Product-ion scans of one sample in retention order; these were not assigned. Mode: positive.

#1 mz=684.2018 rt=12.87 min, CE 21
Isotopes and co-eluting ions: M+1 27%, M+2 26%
73.0468 [87]
149.0444 [85]
219.1810 [52]
221.0834 [58]
281.0508 [49]
328.2256 [57]
341.0180 [186]
355.0696 [335]
359.0283 [274]
429.0887 [335]
489.0588 [48]
613.2013 [49]
681.3070 [50]
684.2024 [1000]

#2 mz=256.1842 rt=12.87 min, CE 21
125.1074 [7]
194.0091 [48]
256.1839 [1000]

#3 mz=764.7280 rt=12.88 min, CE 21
102.1277 [1000]

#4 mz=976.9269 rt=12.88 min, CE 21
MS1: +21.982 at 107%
102.1277 [1000]
731.5394 [93]
976.9216 [580]

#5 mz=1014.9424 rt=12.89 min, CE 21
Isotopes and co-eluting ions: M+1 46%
175.0712 [48]
294.1082 [49]
299.2902 [48]
368.7629 [48]
447.5157 [52]
670.8386 [48]
739.4792 [51]
1014.9415 [1000]

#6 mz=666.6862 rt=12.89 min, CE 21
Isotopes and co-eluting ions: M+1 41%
76.9712 [37]
102.1276 [1000]
545.7238 [40]
553.3315 [46]
565.5633 [89]
666.6866 [159]

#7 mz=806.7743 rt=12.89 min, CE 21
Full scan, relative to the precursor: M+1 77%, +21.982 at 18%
92.0378 [40]
102.0124 [39]
102.1277 [1000]
123.8783 [42]
181.8546 [46]
335.0168 [44]
415.2720 [57]
476.7349 [49]
520.5961 [40]

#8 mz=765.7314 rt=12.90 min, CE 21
102.1276 [1000]
103.1310 [146]

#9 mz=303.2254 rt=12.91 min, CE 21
64.9775 [122]
79.0846 [99]
102.1277 [1000]
238.1030 [105]

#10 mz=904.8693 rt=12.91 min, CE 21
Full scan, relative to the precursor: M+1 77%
260.0061 [83]
350.0544 [100]
577.5193 [101]
603.5341 [465]
605.5496 [1000]
607.5627 [105]
624.7513 [103]
631.5645 [201]
696.7253 [104]
779.9162 [88]
864.3478 [101]

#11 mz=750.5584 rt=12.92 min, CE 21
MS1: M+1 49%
88.1120 [1000]
750.5580 [605]

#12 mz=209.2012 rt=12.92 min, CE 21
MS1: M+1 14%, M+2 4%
149.0232 [39]
167.0338 [8]
209.2010 [1000]

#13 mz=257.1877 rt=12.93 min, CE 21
195.0128 [41]
196.0051 [19]
205.9252 [11]
257.1876 [1000]

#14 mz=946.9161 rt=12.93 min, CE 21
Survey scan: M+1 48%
102.1278 [1000]
113.0614 [65]
243.2641 [78]
258.0407 [75]
505.0027 [71]
590.3690 [71]
737.9996 [74]

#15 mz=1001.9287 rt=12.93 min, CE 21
486.2056 [832]
671.3182 [715]
755.8177 [778]
926.2042 [890]
991.5551 [1000]

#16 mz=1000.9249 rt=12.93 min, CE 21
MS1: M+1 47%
152.9899 [110]
231.1884 [95]
272.2944 [119]
310.9829 [102]
315.8092 [116]
331.7062 [122]
375.0981 [100]
440.1064 [113]
492.0068 [106]
1000.9202 [1000]

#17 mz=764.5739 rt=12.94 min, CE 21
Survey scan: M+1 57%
102.1277 [1000]
764.5740 [324]

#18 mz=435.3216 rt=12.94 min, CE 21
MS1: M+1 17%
92.9827 [292]
171.9272 [344]
191.0539 [360]
225.0292 [323]
357.7303 [299]
377.0092 [412]
435.3250 [1000]

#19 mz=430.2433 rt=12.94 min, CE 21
60.0809 [124]
64.9775 [99]
84.9990 [38]
158.9641 [1000]
430.2438 [810]

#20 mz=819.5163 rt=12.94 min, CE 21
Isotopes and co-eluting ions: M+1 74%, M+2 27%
156.1748 [1000]
229.7895 [699]
288.2680 [751]
303.8523 [771]
336.3369 [774]

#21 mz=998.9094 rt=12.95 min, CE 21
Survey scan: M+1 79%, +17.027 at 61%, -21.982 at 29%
113.8901 [51]
175.9491 [46]
205.9168 [52]
320.9149 [49]
346.3533 [60]
996.0865 [139]
998.9103 [1000]

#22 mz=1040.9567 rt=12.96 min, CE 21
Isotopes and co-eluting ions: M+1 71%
140.1075 [71]
198.0659 [78]
200.0065 [83]
217.1701 [73]
378.1115 [81]
474.9002 [72]
523.7490 [85]
705.9005 [70]
801.9587 [91]
1040.9578 [1000]

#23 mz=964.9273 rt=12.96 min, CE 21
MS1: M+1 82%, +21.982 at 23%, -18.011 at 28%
102.1277 [1000]
964.9273 [538]

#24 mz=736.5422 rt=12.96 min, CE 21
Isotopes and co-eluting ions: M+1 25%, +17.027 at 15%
110.0977 [453]
132.0516 [440]
328.6611 [461]
552.3347 [1000]
664.4537 [856]
722.1667 [472]

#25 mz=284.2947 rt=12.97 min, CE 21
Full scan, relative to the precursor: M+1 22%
284.0561 [15]
284.2946 [1000]

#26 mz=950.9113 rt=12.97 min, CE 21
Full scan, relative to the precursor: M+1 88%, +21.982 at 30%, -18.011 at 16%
102.1279 [69]
140.0005 [63]
213.1642 [53]
319.0009 [65]
415.8819 [71]
865.0773 [73]
901.3345 [64]
950.9186 [1000]

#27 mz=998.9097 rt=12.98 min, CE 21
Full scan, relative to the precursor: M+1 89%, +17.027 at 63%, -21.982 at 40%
158.8063 [923]
369.0276 [760]
462.2020 [902]
674.8521 [831]
866.6145 [1000]

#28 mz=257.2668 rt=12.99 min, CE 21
85.1195 [9]
194.0096 [9]
195.0124 [19]
196.0048 [12]
223.0005 [8]
257.2669 [1000]

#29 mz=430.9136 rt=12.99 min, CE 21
60.0808 [72]
64.9775 [122]
65.0169 [30]
65.0236 [41]
115.8642 [31]
158.9640 [1000]
178.0073 [31]
430.9148 [151]

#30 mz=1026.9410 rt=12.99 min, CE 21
136.1019 [126]
143.9275 [119]
170.0334 [132]
299.9476 [122]
367.9825 [151]
392.4516 [142]
1026.9393 [1000]

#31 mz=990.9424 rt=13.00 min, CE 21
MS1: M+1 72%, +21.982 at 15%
168.9293 [30]
377.1743 [28]
417.3802 [29]
783.2576 [31]
990.9418 [1000]

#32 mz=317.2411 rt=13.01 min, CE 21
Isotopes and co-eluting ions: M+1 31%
102.1276 [1000]
137.9921 [110]
145.0424 [110]
170.8625 [110]
259.0158 [137]
299.1619 [160]

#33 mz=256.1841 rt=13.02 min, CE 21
125.1072 [8]
194.0092 [45]
256.1840 [1000]

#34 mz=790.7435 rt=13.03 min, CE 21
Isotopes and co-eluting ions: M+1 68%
197.0871 [134]
291.0953 [108]
473.9708 [106]
605.5488 [1000]
606.5535 [231]
742.1935 [97]
790.7452 [948]

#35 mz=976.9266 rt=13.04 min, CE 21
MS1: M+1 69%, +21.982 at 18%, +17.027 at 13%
302.1061 [32]
662.8716 [25]
938.2734 [25]
976.9271 [1000]

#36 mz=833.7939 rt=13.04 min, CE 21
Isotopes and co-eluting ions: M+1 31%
102.1277 [1000]
103.1311 [123]
172.1693 [48]
212.0996 [46]
299.0626 [94]
355.0700 [170]
356.0705 [92]
357.0676 [54]
359.0302 [43]
433.7796 [42]
608.0405 [54]
774.8437 [41]
809.6923 [41]
833.7942 [134]

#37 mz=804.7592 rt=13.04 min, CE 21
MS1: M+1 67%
101.0543 [32]
116.0787 [33]
117.0667 [38]
142.1592 [153]
212.7562 [33]
215.0729 [37]
301.1410 [57]
302.1458 [53]
413.2659 [1000]
414.2695 [941]
415.2725 [56]
559.8184 [34]
580.2015 [41]
804.7585 [120]

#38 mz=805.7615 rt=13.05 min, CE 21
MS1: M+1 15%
91.8988 [144]
142.1592 [315]
189.8759 [154]
192.9154 [149]
215.2456 [134]
302.2805 [141]
354.0074 [136]
413.2660 [751]
414.2701 [1000]
415.2719 [686]
756.2423 [161]
805.7649 [245]

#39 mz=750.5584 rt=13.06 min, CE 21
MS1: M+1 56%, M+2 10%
88.1120 [1000]
369.3512 [58]
370.3549 [72]
750.5579 [518]

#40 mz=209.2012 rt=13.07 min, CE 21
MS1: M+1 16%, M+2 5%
149.0233 [39]
167.0339 [7]
209.2010 [1000]

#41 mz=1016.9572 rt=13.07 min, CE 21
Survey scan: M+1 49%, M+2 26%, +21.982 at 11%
195.7932 [27]
439.8566 [33]
442.3722 [30]
462.2667 [29]
513.9802 [38]
658.0053 [33]
714.5001 [34]
780.5851 [28]
1016.9578 [1000]

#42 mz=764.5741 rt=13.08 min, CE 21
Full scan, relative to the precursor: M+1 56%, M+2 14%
102.1276 [1000]
764.5739 [404]

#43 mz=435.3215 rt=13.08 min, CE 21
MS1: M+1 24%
82.9363 [246]
84.9336 [258]
103.1433 [349]
262.9210 [302]
294.1024 [291]
300.6976 [314]
435.3251 [1000]

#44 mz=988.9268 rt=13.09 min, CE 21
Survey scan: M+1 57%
447.5203 [33]
482.0701 [33]
549.2988 [33]
585.2613 [33]
704.6519 [34]
755.8702 [37]
988.9357 [1000]

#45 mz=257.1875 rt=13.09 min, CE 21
51.0584 [12]
88.8608 [10]
90.0593 [11]
169.8800 [10]
195.0125 [30]
220.8431 [10]
257.1875 [1000]

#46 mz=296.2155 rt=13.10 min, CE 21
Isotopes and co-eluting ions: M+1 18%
125.1073 [187]
207.1856 [420]
296.2155 [1000]

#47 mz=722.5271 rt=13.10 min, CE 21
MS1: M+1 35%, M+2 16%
153.1351 [24]
263.9195 [24]
337.8425 [23]
343.0739 [27]
367.3322 [25]
467.5454 [24]
495.2651 [73]
551.3279 [189]
607.3922 [288]
663.4534 [330]
722.5267 [1000]

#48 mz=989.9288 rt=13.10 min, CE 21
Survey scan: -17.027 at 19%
103.9673 [42]
302.3152 [36]
439.3400 [40]
696.6677 [44]
848.7123 [42]
989.9339 [1000]

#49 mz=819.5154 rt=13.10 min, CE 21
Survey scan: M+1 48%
88.1121 [1000]
118.0951 [256]
156.1744 [374]
492.1897 [261]
707.2901 [254]

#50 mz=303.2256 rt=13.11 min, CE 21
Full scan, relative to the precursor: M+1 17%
102.1277 [1000]
150.8790 [71]
203.0854 [413]

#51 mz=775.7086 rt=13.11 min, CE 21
104.8683 [113]
157.1091 [98]
166.7909 [111]
272.1169 [112]
290.9254 [124]
369.3522 [608]
370.3551 [1000]
413.2621 [113]
675.6169 [129]
775.7189 [205]

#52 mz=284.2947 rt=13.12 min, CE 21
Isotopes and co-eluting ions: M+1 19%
284.0564 [10]
284.2946 [1000]

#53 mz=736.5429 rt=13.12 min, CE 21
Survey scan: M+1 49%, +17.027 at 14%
164.8853 [29]
200.0624 [26]
252.0309 [27]
279.9241 [28]
342.8417 [27]
369.3514 [112]
472.3265 [27]
495.2674 [39]
551.3289 [55]
607.3906 [133]
638.1325 [26]
663.4503 [135]
711.7571 [30]
736.5428 [1000]

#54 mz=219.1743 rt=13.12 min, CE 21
104.0737 [22]
219.1743 [1000]

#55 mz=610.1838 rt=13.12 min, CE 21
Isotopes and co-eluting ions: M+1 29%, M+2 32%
79.1040 [83]
85.0741 [104]
98.8679 [100]
115.9154 [91]
281.2943 [136]
355.0699 [823]
476.1128 [104]
537.5367 [187]
597.6156 [98]
610.1838 [1000]

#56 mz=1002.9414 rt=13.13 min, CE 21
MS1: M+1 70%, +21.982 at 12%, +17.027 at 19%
137.1107 [45]
138.1766 [42]
245.7864 [45]
326.2570 [43]
1002.9401 [1000]

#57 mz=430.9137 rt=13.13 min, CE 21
60.0809 [102]
64.9775 [126]
158.9640 [1000]
331.1235 [33]
430.9140 [181]

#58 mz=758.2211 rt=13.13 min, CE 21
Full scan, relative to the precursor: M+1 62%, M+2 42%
149.0447 [103]
167.0558 [33]
184.0735 [85]
221.0843 [65]
225.0435 [69]
281.0519 [105]
299.0618 [271]
341.0178 [69]
355.0702 [149]
359.0264 [132]
415.0369 [100]
429.0890 [140]
503.1064 [134]
758.2210 [1000]

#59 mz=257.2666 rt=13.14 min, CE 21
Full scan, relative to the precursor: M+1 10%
137.1333 [7]
146.8606 [8]
146.9563 [8]
150.8512 [7]
195.0123 [35]
196.0052 [17]
203.0853 [42]
257.2668 [1000]

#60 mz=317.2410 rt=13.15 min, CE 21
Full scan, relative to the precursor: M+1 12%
78.9214 [112]
102.1278 [1000]
222.1202 [108]
298.1924 [124]

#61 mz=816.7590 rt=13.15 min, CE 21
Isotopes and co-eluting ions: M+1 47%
87.0509 [284]
153.1388 [379]
154.1594 [674]
175.9780 [254]
184.0731 [340]
197.0054 [282]
265.8038 [246]
298.7059 [323]
341.6977 [290]
470.0425 [267]
477.4034 [279]
496.7724 [266]
602.0631 [266]
816.7603 [1000]

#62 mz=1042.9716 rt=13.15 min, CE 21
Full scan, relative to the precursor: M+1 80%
254.7608 [54]
276.7432 [54]
623.1322 [57]
871.8911 [63]
926.1240 [55]
1042.9736 [1000]

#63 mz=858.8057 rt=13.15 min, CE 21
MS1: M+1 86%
102.1277 [1000]
170.0237 [38]
190.1136 [33]
203.0856 [200]
616.6197 [45]
858.8068 [46]

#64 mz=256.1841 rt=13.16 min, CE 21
88.0757 [7]
174.1058 [5]
194.0092 [50]
256.1840 [1000]

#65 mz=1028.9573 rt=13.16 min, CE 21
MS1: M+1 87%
146.4703 [90]
198.8047 [78]
199.5471 [83]
202.6508 [74]
381.9863 [77]
1028.9554 [1000]

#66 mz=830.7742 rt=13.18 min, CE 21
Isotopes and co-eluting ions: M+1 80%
127.8875 [608]
175.1769 [590]
203.9904 [668]
445.9789 [728]
830.7742 [1000]

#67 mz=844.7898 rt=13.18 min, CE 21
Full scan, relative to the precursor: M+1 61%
130.1299 [100]
142.1093 [99]
205.1393 [99]
220.2646 [123]
521.4359 [117]
844.7835 [1000]

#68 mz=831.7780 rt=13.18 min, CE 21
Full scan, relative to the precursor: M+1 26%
88.9937 [137]
149.0458 [167]
153.0301 [121]
221.0842 [156]
355.0695 [1000]
359.0269 [188]
559.8679 [171]
734.6241 [152]

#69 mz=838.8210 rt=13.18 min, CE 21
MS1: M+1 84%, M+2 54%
149.8056 [148]
158.9642 [581]
166.0407 [148]
208.1899 [149]
246.8095 [133]
430.9133 [368]
537.5210 [164]
539.8409 [154]
551.5027 [221]
565.5567 [1000]
566.8911 [156]
579.5355 [272]
653.5454 [190]

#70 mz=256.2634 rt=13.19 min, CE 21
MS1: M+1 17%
194.0092 [44]
256.2632 [1000]

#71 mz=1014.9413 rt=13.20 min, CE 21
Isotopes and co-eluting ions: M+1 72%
145.1484 [70]
153.0087 [70]
154.0079 [78]
167.0897 [85]
195.1304 [74]
304.1361 [82]
414.0532 [83]
461.8035 [93]
545.7237 [72]
580.9911 [71]
775.9816 [81]
1014.9500 [1000]

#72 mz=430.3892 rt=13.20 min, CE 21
60.0808 [103]
64.9775 [126]
77.9828 [30]
158.9640 [1000]
239.0709 [40]
239.1432 [32]
315.8065 [32]
360.0266 [46]
370.2619 [34]
430.3889 [114]

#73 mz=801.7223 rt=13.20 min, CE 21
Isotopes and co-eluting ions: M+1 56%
118.9091 [608]
139.1231 [1000]
200.0471 [586]
217.7829 [719]
241.8137 [801]
286.1606 [672]
741.0495 [763]

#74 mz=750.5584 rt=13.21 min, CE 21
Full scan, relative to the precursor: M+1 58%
88.1120 [1000]
750.5583 [576]

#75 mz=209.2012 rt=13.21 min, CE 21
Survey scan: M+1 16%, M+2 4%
149.0233 [37]
167.0338 [6]
209.2010 [1000]

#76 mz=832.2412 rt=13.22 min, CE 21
94.0911 [61]
125.0908 [62]
140.8804 [66]
158.9644 [73]
170.1912 [61]
221.0849 [105]
281.0511 [86]
299.0623 [116]
355.0697 [721]
375.3384 [61]
415.0361 [162]
547.9513 [69]
832.2396 [1000]

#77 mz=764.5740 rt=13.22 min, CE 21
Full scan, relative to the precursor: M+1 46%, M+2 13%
102.1276 [1000]
764.5734 [354]

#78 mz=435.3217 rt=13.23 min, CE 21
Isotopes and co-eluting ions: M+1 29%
52.5953 [316]
53.1956 [323]
54.1332 [363]
54.5710 [400]
64.1020 [314]
64.3613 [331]
68.4691 [375]
77.3353 [294]
83.8548 [312]
185.4972 [326]
388.7949 [404]
435.3244 [1000]

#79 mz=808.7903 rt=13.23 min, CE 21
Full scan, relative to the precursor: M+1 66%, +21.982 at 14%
85.1015 [49]
102.1276 [1000]
184.0736 [40]
450.7672 [37]

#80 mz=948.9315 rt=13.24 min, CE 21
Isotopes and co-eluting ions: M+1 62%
102.1277 [1000]
175.8418 [73]
338.6912 [58]
463.0982 [82]
572.3690 [75]
685.6443 [72]
948.9253 [474]

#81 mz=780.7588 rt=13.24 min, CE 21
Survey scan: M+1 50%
118.1226 [1000]
514.3890 [350]
780.7513 [336]

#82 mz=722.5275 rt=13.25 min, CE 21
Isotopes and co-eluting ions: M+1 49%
79.9968 [22]
120.8707 [21]
141.0092 [22]
422.4471 [24]
462.8207 [25]
495.2653 [121]
551.3287 [183]
602.0919 [26]
607.3911 [383]
663.1673 [26]
663.4529 [333]
722.5270 [1000]

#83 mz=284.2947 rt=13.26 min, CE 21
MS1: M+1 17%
284.0555 [9]
284.2945 [1000]

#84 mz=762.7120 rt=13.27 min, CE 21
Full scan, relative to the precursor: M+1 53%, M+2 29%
126.9402 [91]
158.1093 [75]
169.1370 [88]
184.0730 [111]
227.2410 [87]
255.0110 [89]
282.8753 [81]
354.0837 [77]
369.3514 [1000]
382.0706 [78]
383.0529 [85]
577.5166 [96]
681.9503 [81]
762.7110 [128]

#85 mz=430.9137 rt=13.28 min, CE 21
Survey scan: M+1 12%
60.0809 [73]
64.9773 [153]
158.9640 [1000]
299.0888 [33]
324.6640 [32]
430.9139 [161]

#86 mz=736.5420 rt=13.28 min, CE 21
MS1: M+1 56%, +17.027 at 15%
83.0179 [35]
199.1326 [29]
302.9760 [28]
495.2648 [36]
551.3275 [92]
607.3895 [107]
663.4560 [106]
736.5416 [1000]

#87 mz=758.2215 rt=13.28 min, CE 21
149.0449 [72]
184.0732 [81]
221.0845 [61]
225.0440 [53]
239.0944 [41]
281.0506 [155]
299.0614 [306]
341.0177 [66]
355.0709 [153]
359.0285 [99]
415.0354 [130]
429.0891 [85]
503.1072 [123]
758.2209 [1000]

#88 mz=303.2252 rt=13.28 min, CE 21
78.0927 [86]
88.1121 [189]
102.1277 [1000]
179.8379 [87]

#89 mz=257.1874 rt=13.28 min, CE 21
195.0127 [21]
222.2582 [11]
257.1875 [1000]

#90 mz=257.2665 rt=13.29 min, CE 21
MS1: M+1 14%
88.0760 [9]
195.0129 [26]
196.0052 [8]
202.0656 [11]
248.2947 [8]
257.2670 [1000]

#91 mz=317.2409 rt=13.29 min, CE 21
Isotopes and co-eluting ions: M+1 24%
58.0609 [95]
62.0100 [121]
66.9324 [101]
102.1276 [1000]
163.9465 [104]
172.9268 [100]

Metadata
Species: Homo sapiens; human cytomegalovirus
Instrument: Thermo Orbitrap Exploris 240
Run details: method: positive mode, reversed phase C18; material: cultured primary fibroblast cells; time: 72 hours post infection; treatment: HCMV infection with phosphonoacetic acid; dose: 100 ug/mL; strain: primary human foreskin fibroblasts (HFF)
Title: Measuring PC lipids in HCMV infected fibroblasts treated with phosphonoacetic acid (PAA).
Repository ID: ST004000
